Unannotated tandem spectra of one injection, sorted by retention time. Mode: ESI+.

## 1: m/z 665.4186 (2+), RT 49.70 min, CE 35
[648.085:100]
[221.096:59]
[647.103:49]
[1092.677:36]
[427.626:35]
[720.896:32]
[899.494:27]
[916.698:26]
[199.173:25]
[646.395:23]
[243.036:22]
[617.708:21]
[623.946:19]
[339.559:19]

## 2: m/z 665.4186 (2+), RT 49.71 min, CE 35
[648.270:100]
[603.910:61]
[273.386:53]
[221.235:41]
[1093.533:32]
[1048.791:31]
[613.126:30]
[961.440:29]
[265.189:28]
[634.785:28]
[251.474:27]
[229.644:27]
[960.601:27]
[649.103:26]

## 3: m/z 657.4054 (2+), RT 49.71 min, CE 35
[229.178:100]
[626.399:91]
[1092.634:86]
[872.585:84]
[547.140:79]
[1031.965:68]
[294.840:66]
[943.267:61]
[493.656:59]
[1048.657:49]
[1005.590:48]
[1004.720:47]
[782.283:47]
[243.181:44]

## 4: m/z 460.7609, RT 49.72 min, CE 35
[419.176:100]
[442.065:49]
[443.104:48]
[414.159:31]
[309.146:28]
[424.325:24]
[441.362:18]
[420.065:16]
[451.817:16]
[372.030:14]
[417.943:13]
[402.250:13]
[414.934:13]
[415.885:13]

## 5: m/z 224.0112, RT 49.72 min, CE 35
[182.904:100]
[207.059:25]
[153.054:16]
[207.975:14]
[200.816:13]
[205.136:6]
[152.002:4]
[165.132:3]
[203.032:2]
[146.971:2]

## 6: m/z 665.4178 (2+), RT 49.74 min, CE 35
[648.182:100]
[251.852:51]
[612.855:42]
[1004.562:41]
[220.984:32]
[395.728:29]
[273.337:29]
[987.261:29]
[353.026:27]
[1031.621:26]
[295.440:25]
[382.409:25]
[326.214:24]
[1092.521:23]

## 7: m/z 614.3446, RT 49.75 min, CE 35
[591.150:100]
[586.736:73]
[595.957:68]
[405.461:52]
[589.689:51]
[567.922:38]
[597.278:33]
[503.187:31]
[546.258:26]
[560.904:26]
[257.239:23]
[578.328:22]
[572.847:22]
[470.165:21]

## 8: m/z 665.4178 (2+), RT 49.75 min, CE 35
[648.244:100]
[221.076:33]
[612.851:32]
[634.942:32]
[273.530:31]
[229.623:27]
[251.432:22]
[295.658:20]
[649.030:20]
[916.848:20]
[1048.483:17]
[604.415:16]
[1049.896:13]
[705.714:13]

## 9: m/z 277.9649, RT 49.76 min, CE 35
[236.806:100]
[235.163:61]
[260.197:21]
[254.839:10]
[219.239:7]
[230.982:6]
[250.231:5]
[265.968:5]
[166.133:4]
[232.019:4]
[216.041:3]
[175.067:3]
[194.068:3]
[249.121:2]

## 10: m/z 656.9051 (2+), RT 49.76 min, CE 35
[638.846:100]
[635.070:99]
[221.074:91]
[828.419:73]
[916.616:69]
[243.126:53]
[607.180:53]
[273.545:51]
[639.732:44]
[647.451:44]
[960.673:42]
[397.035:41]
[676.703:40]
[1048.365:39]

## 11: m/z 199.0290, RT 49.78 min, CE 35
[157.979:100]
[82.912:25]
[96.967:24]
[95.008:14]
[106.988:13]
[121.126:12]
[111.096:11]
[81.093:11]
[69.003:11]
[100.046:9]
[128.099:8]
[93.003:8]
[114.085:8]
[181.089:7]

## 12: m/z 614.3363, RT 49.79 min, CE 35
[596.275:100]
[572.965:46]
[568.222:37]
[603.447:34]
[595.375:34]
[579.047:30]
[412.218:28]
[564.932:27]
[329.323:26]
[601.283:24]
[523.589:23]
[597.109:22]
[587.031:20]
[567.412:20]

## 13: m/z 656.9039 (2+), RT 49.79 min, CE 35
[639.650:100]
[638.521:97]
[613.646:91]
[634.813:83]
[960.340:72]
[624.987:65]
[1004.468:59]
[199.073:57]
[658.766:47]
[693.612:40]
[427.271:39]
[872.556:39]
[476.763:34]
[855.643:33]

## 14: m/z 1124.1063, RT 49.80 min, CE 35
[991.238:100]
[992.134:77]
[891.271:70]
[780.333:68]
[990.141:36]
[421.302:34]
[1078.061:21]
[1070.233:19]
[860.340:16]
[1105.938:15]
[880.333:7]

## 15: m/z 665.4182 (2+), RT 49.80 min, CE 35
[648.103:100]
[649.067:91]
[604.769:60]
[229.874:59]
[619.945:50]
[859.063:47]
[613.128:47]
[220.930:43]
[251.619:43]
[651.673:41]
[265.201:40]
[635.709:37]
[650.910:35]
[960.494:32]

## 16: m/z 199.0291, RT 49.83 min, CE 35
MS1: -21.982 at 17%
[157.884:100]
[83.001:21]
[97.127:14]
[68.922:12]
[81.027:11]
[107.051:10]
[100.071:10]
[121.050:9]
[111.110:9]
[93.052:9]
[95.073:6]
[72.005:6]
[114.051:6]
[124.934:5]

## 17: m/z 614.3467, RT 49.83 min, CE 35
[590.645:100]
[564.223:83]
[596.595:79]
[598.817:73]
[595.959:67]
[560.337:65]
[570.996:58]
[577.043:45]
[577.742:38]
[569.500:32]
[502.083:32]
[555.883:29]
[536.740:28]
[315.385:23]

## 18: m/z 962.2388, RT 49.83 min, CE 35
[948.085:100]
[915.363:80]
[921.397:78]
[830.683:63]
[655.877:61]
[952.698:56]
[948.739:38]
[849.586:30]
[852.906:28]
[935.684:27]
[943.639:21]
[916.837:17]

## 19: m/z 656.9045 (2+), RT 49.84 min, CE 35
[639.077:100]
[295.356:97]
[675.717:92]
[206.782:79]
[648.579:76]
[658.822:71]
[641.880:69]
[1004.577:60]
[439.378:60]
[459.630:45]
[596.314:43]
[916.421:42]
[585.320:41]
[872.857:41]

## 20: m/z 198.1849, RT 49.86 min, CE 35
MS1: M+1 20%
[82.910:100]
[96.943:84]
[156.930:71]
[106.983:50]
[68.925:44]
[94.999:41]
[81.048:37]
[93.067:37]
[120.939:36]
[180.136:29]
[128.056:28]
[114.112:28]
[99.975:24]
[111.095:20]

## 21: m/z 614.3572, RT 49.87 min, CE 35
[595.857:100]
[524.057:73]
[568.008:64]
[586.873:64]
[575.311:60]
[577.222:52]
[606.052:49]
[500.788:42]
[282.914:37]
[597.491:36]
[414.241:33]
[500.139:31]
[577.969:29]
[595.119:29]

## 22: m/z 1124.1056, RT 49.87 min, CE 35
[879.477:100]
[1110.569:65]
[990.163:49]
[991.663:42]
[1020.779:38]
[1011.856:23]
[1107.156:19]
[1108.932:17]
[1096.891:15]

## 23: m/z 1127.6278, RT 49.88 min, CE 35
[1010.618:100]
[1109.076:55]
[1083.590:39]
[908.431:39]
[1076.043:26]
[1117.589:23]

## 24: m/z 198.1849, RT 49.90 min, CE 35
[83.006:100]
[96.982:93]
[156.977:62]
[68.992:51]
[121.030:51]
[80.931:50]
[107.051:46]
[95.078:44]
[93.106:41]
[114.066:34]
[110.993:33]
[128.162:28]
[100.015:27]
[180.153:26]

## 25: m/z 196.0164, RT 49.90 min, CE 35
[154.948:100]
[138.012:100]
[139.094:18]
[152.039:9]
[178.000:9]
[151.007:6]
[109.997:5]
[89.025:5]
[163.208:3]
[132.914:3]
[121.983:3]
[120.927:2]
[172.869:2]
[110.977:2]

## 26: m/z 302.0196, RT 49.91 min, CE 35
[260.878:100]
[278.757:30]
[283.264:5]
[284.142:5]
[255.195:2]
[187.177:2]

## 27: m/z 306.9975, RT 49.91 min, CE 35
[265.917:100]
[289.133:10]
[283.161:8]
[283.938:5]
[288.314:4]
[259.988:3]
[165.194:3]
[278.342:3]
[251.226:2]
[262.181:2]
[244.173:2]

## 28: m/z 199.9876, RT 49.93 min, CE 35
[158.869:100]

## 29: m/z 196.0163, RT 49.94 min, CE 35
[137.994:100]
[154.868:81]
[138.995:12]
[178.060:8]
[184.149:7]
[151.988:4]
[177.052:4]
[110.120:4]
[162.998:3]
[172.828:3]
[135.116:3]
[89.058:3]
[151.008:2]
[153.007:2]

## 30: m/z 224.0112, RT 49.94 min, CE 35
[182.961:100]
[207.201:20]
[208.103:14]
[200.894:10]
[151.942:10]
[153.045:9]
[206.108:8]
[205.168:5]
[195.138:4]
[178.146:3]
[196.217:2]
[209.123:2]

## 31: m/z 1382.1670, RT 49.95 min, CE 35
[1335.602:100]
[1334.358:65]
[1363.610:37]

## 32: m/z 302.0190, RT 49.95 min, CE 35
[260.787:100]
[278.808:27]
[283.233:7]
[284.190:4]
[277.940:4]

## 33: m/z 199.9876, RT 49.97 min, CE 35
[158.884:100]

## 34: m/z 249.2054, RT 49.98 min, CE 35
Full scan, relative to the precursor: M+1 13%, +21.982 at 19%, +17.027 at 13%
[172.943:100]
[115.047:28]
[231.028:19]
[175.035:11]
[117.058:11]
[100.911:6]
[189.168:5]
[193.219:4]
[133.064:3]
[191.043:3]
[220.979:2]
[203.128:2]

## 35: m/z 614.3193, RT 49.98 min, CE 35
[591.021:100]
[596.204:94]
[567.926:68]
[579.501:64]
[555.292:41]
[582.612:27]
[183.882:27]
[610.904:24]
[467.218:20]
[591.693:20]
[518.661:13]
[597.151:11]
[593.911:11]
[578.138:10]

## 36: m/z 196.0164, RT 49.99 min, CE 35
[138.065:100]
[154.885:74]
[139.055:16]
[184.123:9]
[178.064:8]
[151.949:6]
[89.012:5]
[172.891:4]
[163.140:3]
[177.191:3]
[110.997:2]
[179.230:2]
[133.094:2]
[119.153:2]

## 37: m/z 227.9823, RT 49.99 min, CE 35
[186.882:100]
[210.034:3]

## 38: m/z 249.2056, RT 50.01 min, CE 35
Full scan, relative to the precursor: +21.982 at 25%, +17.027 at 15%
[173.024:100]
[115.000:26]
[117.063:19]
[175.082:10]
[231.111:10]
[100.985:6]
[189.209:5]
[207.019:4]
[193.218:3]
[207.900:3]
[221.114:3]
[132.902:2]

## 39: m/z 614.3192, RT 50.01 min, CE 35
[596.004:100]
[587.180:41]
[552.102:35]
[605.810:25]
[568.053:23]
[301.969:21]
[414.231:21]
[572.719:17]
[578.369:16]
[593.160:16]
[349.088:14]
[356.373:14]
[594.878:14]
[555.628:14]

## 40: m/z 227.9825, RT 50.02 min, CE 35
[186.960:100]
[210.178:7]
[200.061:2]

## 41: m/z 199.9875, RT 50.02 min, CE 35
[158.914:100]
[157.858:3]

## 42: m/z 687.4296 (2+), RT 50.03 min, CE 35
[670.328:100]
[706.567:79]
[656.883:53]
[581.797:44]
[960.735:43]
[251.134:41]
[678.679:38]
[824.672:38]
[651.084:34]
[603.650:32]
[1048.671:32]
[916.649:30]
[471.570:29]
[1136.881:29]

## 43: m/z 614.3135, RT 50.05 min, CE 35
[597.108:100]
[595.600:71]
[556.193:56]
[568.049:28]
[482.871:27]
[237.987:25]
[578.824:22]
[604.137:18]
[555.040:17]
[548.377:15]
[605.001:14]
[579.559:13]
[560.050:12]
[459.256:10]

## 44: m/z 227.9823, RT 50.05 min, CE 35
[186.867:100]
[210.139:3]
[168.149:2]
[209.159:2]

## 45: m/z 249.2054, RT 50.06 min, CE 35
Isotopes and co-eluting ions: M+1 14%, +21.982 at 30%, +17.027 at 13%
[173.028:100]
[115.062:25]
[116.919:13]
[231.108:12]
[175.029:7]
[208.108:6]
[100.943:6]
[193.152:5]
[203.202:5]
[189.237:3]
[220.994:3]
[132.997:2]

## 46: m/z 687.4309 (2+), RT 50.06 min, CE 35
[668.955:100]
[670.428:93]
[603.572:60]
[632.890:55]
[916.429:46]
[634.886:44]
[677.818:40]
[960.786:37]
[251.669:37]
[273.517:37]
[317.485:33]
[383.780:32]
[528.831:31]
[397.331:30]

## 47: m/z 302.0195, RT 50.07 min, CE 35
[260.771:100]
[278.831:25]
[283.271:7]
[278.219:4]
[284.306:4]

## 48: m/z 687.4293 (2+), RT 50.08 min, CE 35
[670.195:100]
[634.647:79]
[242.888:76]
[657.046:60]
[640.845:54]
[643.293:44]
[1092.696:43]
[406.604:39]
[668.651:35]
[1004.682:34]
[520.491:33]
[881.819:31]
[705.780:31]
[641.813:30]

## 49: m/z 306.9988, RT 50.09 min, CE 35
[265.916:100]
[289.271:9]
[288.283:4]
[279.176:3]
[262.925:3]
[260.851:2]
[275.905:2]

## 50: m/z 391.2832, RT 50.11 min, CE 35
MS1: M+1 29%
[148.988:100]
[149.978:59]
[373.987:53]
[279.723:29]
[166.987:23]
[350.946:20]
[346.926:14]
[167.945:13]
[375.016:12]
[371.850:12]
[376.138:8]
[368.679:8]
[147.104:8]
[346.236:6]

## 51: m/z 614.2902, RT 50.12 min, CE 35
[596.095:100]
[601.252:95]
[459.465:48]
[583.890:46]
[597.078:40]
[538.227:38]
[564.498:37]
[554.938:36]
[595.114:25]
[429.758:23]
[571.050:23]
[414.404:23]
[572.868:22]
[605.100:21]

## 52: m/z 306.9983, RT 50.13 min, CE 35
[265.920:100]
[283.729:4]
[282.822:3]
[288.690:2]

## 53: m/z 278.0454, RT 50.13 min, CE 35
[237.046:100]
[235.183:26]
[260.074:9]
[255.043:8]
[259.274:8]
[265.939:4]
[258.160:3]
[241.239:2]
[249.801:2]
[262.287:2]

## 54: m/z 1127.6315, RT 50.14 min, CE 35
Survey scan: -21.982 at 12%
[1100.186:100]
[1069.700:89]
[1098.604:43]
[1110.546:34]

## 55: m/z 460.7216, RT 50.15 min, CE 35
[419.162:100]
[442.303:55]
[444.188:32]
[274.314:28]
[416.928:26]
[442.977:23]
[432.032:22]
[419.997:21]
[447.752:20]
[430.278:16]
[458.195:15]
[424.435:15]
[319.170:14]
[387.343:14]

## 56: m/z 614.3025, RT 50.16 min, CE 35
[567.798:100]
[594.752:73]
[570.210:51]
[596.172:32]
[446.224:32]
[487.956:31]
[573.244:30]
[578.425:30]
[545.118:27]
[599.116:21]
[604.290:20]
[531.955:18]
[497.596:16]
[405.181:14]

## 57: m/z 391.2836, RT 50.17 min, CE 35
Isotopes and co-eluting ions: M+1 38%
[149.058:100]
[150.057:54]
[374.163:47]
[350.878:29]
[279.861:28]
[166.794:24]
[379.044:13]
[292.948:13]
[368.804:13]
[375.221:11]
[366.052:10]
[346.197:10]
[167.961:10]
[313.270:6]

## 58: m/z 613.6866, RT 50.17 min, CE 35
[595.295:100]
[604.146:80]
[511.675:58]
[599.874:57]
[555.776:29]
[610.386:29]
[596.328:20]
[454.937:15]
[467.849:14]
[521.026:13]
[578.396:13]
[484.057:12]
[399.167:12]
[557.898:12]

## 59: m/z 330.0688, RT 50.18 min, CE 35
[312.324:100]
[289.165:41]
[311.381:36]
[254.101:8]
[307.201:6]
[260.757:6]
[187.150:6]
[252.952:5]
[227.255:5]
[309.685:4]
[192.938:4]
[114.961:3]
[302.006:3]
[295.139:3]

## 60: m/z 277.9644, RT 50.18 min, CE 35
[236.965:100]
[235.178:45]
[236.143:21]
[254.773:12]
[259.221:12]
[260.296:11]
[231.082:5]
[219.048:4]
[202.857:4]
[218.247:3]
[241.239:3]
[249.111:3]
[133.019:2]
[262.028:2]

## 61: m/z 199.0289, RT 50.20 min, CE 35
[157.995:100]
[82.932:28]
[96.999:28]
[121.088:17]
[68.954:16]
[80.976:16]
[111.096:15]
[106.978:15]
[95.046:13]
[100.066:10]
[92.976:9]
[114.087:7]
[181.127:7]
[79.013:7]

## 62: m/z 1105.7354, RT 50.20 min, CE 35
[1087.030:100]
[1044.080:11]

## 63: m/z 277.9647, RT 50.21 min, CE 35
[237.049:100]
[235.242:59]
[254.980:25]
[260.095:25]
[241.188:19]
[259.309:17]
[231.048:8]
[248.100:7]
[217.150:5]
[160.083:5]
[232.254:4]
[179.008:4]
[229.239:3]
[121.908:3]

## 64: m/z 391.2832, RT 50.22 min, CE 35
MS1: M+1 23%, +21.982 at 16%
[149.076:100]
[375.113:40]
[149.984:38]
[374.130:20]
[166.910:20]
[350.950:14]
[280.089:13]
[167.975:13]
[347.153:12]
[361.284:9]
[278.786:9]
[271.266:7]
[272.318:7]
[356.408:6]

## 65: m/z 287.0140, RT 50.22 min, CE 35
[245.986:100]
[269.293:54]
[271.057:17]
[273.325:11]
[259.155:11]
[229.041:7]
[243.132:5]
[277.321:5]
[222.999:4]
[227.054:4]
[198.215:4]
[173.214:3]
[226.283:3]
[228.033:3]

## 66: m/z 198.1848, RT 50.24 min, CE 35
[82.953:100]
[97.027:87]
[94.995:57]
[106.978:55]
[121.055:54]
[157.024:49]
[69.028:43]
[81.002:40]
[93.008:36]
[114.021:35]
[99.975:35]
[111.079:34]
[180.071:32]
[128.068:29]

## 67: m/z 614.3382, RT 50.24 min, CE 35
[567.887:100]
[570.603:67]
[554.422:55]
[594.245:53]
[596.192:40]
[597.216:29]
[500.033:27]
[572.781:26]
[508.078:16]
[440.156:16]
[575.608:15]
[579.354:14]
[547.843:12]
[569.537:11]

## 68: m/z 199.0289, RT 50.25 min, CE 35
[157.962:100]
[82.992:24]
[96.986:20]
[120.967:13]
[111.017:12]
[107.063:11]
[95.095:11]
[69.033:10]
[81.007:9]
[93.020:9]
[128.137:8]
[181.146:7]
[99.982:6]
[114.039:6]

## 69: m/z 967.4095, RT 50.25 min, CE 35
[913.931:100]
[948.673:96]
[900.958:51]
[772.085:42]
[911.154:32]
[930.621:31]
[672.414:27]
[796.496:24]
[955.006:19]
[928.662:18]
[949.986:17]
[951.076:17]
[708.726:14]
[953.480:13]

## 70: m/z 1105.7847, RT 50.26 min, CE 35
[1023.731:100]
[1091.068:90]
[1061.890:67]
[999.750:56]
[1091.969:50]
[1020.495:49]

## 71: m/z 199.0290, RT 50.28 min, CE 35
[158.014:100]
[82.871:26]
[97.046:23]
[121.037:17]
[111.005:12]
[107.092:12]
[80.950:12]
[68.971:11]
[95.058:11]
[114.005:9]
[93.043:9]
[100.069:8]
[86.089:7]
[181.133:6]

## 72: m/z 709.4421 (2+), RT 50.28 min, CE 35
[692.643:100]
[665.725:81]
[326.413:70]
[691.080:47]
[251.416:46]
[700.614:45]
[720.803:44]
[717.740:43]
[736.281:37]
[693.244:35]
[493.403:35]
[1092.779:35]
[353.071:34]
[853.095:33]

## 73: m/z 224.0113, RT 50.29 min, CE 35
[182.950:100]
[207.153:16]
[153.042:11]
[208.122:8]
[206.068:7]
[152.109:6]
[205.134:5]
[208.940:4]
[163.147:3]
[165.088:3]
[216.192:3]

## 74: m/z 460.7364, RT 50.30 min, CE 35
[419.256:100]
[442.154:96]
[400.312:35]
[423.963:34]
[414.510:33]
[443.922:31]
[445.042:30]
[443.194:27]
[416.195:24]
[309.384:24]
[418.090:23]
[437.690:16]
[413.773:14]
[392.823:14]

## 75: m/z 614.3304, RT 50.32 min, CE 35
[588.563:100]
[577.923:100]
[569.264:64]
[470.019:58]
[590.660:53]
[567.789:49]
[526.144:48]
[608.349:41]
[550.616:39]
[594.802:39]
[554.566:37]
[596.544:30]
[538.351:30]
[471.162:27]

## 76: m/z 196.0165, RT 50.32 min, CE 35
[138.093:100]
[154.844:81]
[139.024:18]
[151.986:6]
[178.139:6]
[177.115:5]
[110.123:3]
[89.036:3]
[164.066:3]
[136.171:3]
[133.051:2]
[163.136:2]

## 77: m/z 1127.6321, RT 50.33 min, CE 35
[859.609:100]
[924.651:42]
[1109.343:31]

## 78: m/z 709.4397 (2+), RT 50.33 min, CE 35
[632.533:100]
[680.782:89]
[691.192:88]
[838.632:84]
[657.560:74]
[383.929:73]
[551.097:72]
[944.638:67]
[339.177:57]
[454.660:57]
[649.653:57]
[242.751:54]
[1136.689:54]
[808.718:53]

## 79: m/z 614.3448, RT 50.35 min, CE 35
[568.454:100]
[596.118:99]
[460.077:71]
[570.141:64]
[540.797:59]
[577.661:56]
[542.789:47]
[526.915:45]
[586.920:45]
[583.033:31]
[512.399:31]
[557.975:29]
[521.275:27]
[432.207:25]

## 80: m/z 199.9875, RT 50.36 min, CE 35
[158.866:100]

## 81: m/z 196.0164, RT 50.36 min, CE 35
[138.055:100]
[154.850:75]
[139.130:10]
[184.161:9]
[178.181:8]
[151.960:7]
[95.049:4]
[151.175:4]
[110.091:3]
[133.081:3]
[134.038:2]
[168.035:2]

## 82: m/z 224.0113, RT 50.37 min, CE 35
[182.925:100]
[207.045:12]
[153.095:9]
[200.863:6]
[208.159:6]
[205.039:5]
[179.885:4]
[152.089:4]
[205.992:3]
[209.048:3]
[164.821:3]
[195.058:2]

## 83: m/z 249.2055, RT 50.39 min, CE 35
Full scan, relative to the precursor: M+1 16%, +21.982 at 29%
[172.977:100]
[115.023:25]
[231.121:14]
[117.011:13]
[100.975:8]
[174.935:6]
[208.056:5]
[114.130:5]
[203.114:5]
[192.990:4]
[221.063:3]
[134.964:2]

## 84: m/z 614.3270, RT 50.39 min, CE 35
[596.204:100]
[424.855:39]
[596.859:26]
[572.737:16]
[567.897:14]
[581.925:14]
[311.150:12]
[585.168:12]
[280.976:11]
[575.824:9]
[243.226:8]
[521.134:7]
[396.393:6]
[539.486:5]

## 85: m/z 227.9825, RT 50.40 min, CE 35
[186.922:100]
[200.224:3]
[168.156:2]

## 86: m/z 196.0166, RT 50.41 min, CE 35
[138.051:100]
[154.932:84]
[139.051:16]
[184.172:14]
[151.020:7]
[152.068:4]
[161.026:4]
[133.123:4]
[110.089:4]
[89.030:4]
[95.050:3]
[153.084:2]
[179.211:2]
[181.057:2]

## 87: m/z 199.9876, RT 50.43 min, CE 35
[158.860:100]

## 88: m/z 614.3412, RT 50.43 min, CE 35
[596.418:100]
[568.004:41]
[598.863:39]
[597.064:38]
[568.690:38]
[592.196:37]
[530.606:37]
[538.839:31]
[529.140:28]
[599.974:28]
[585.905:25]
[579.074:25]
[552.290:24]
[357.835:21]

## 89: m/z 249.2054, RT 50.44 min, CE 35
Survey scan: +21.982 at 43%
[173.027:100]
[114.960:27]
[231.105:15]
[175.075:8]
[117.050:6]
[100.942:6]
[193.081:4]
[208.006:3]
[190.807:2]

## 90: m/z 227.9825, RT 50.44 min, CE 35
[186.863:100]

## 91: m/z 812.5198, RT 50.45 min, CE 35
[795.445:100]
[785.760:11]
[583.348:10]
[699.268:9]
[776.631:9]
[707.337:7]
[639.799:6]
[793.973:5]
[557.521:5]
[363.140:4]
[777.323:4]
[720.243:3]
[654.930:3]

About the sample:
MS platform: LTQ-FT (Thermo Fisher Scientific)
Sample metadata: blank injection
Data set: LC-MS analysis of parsley
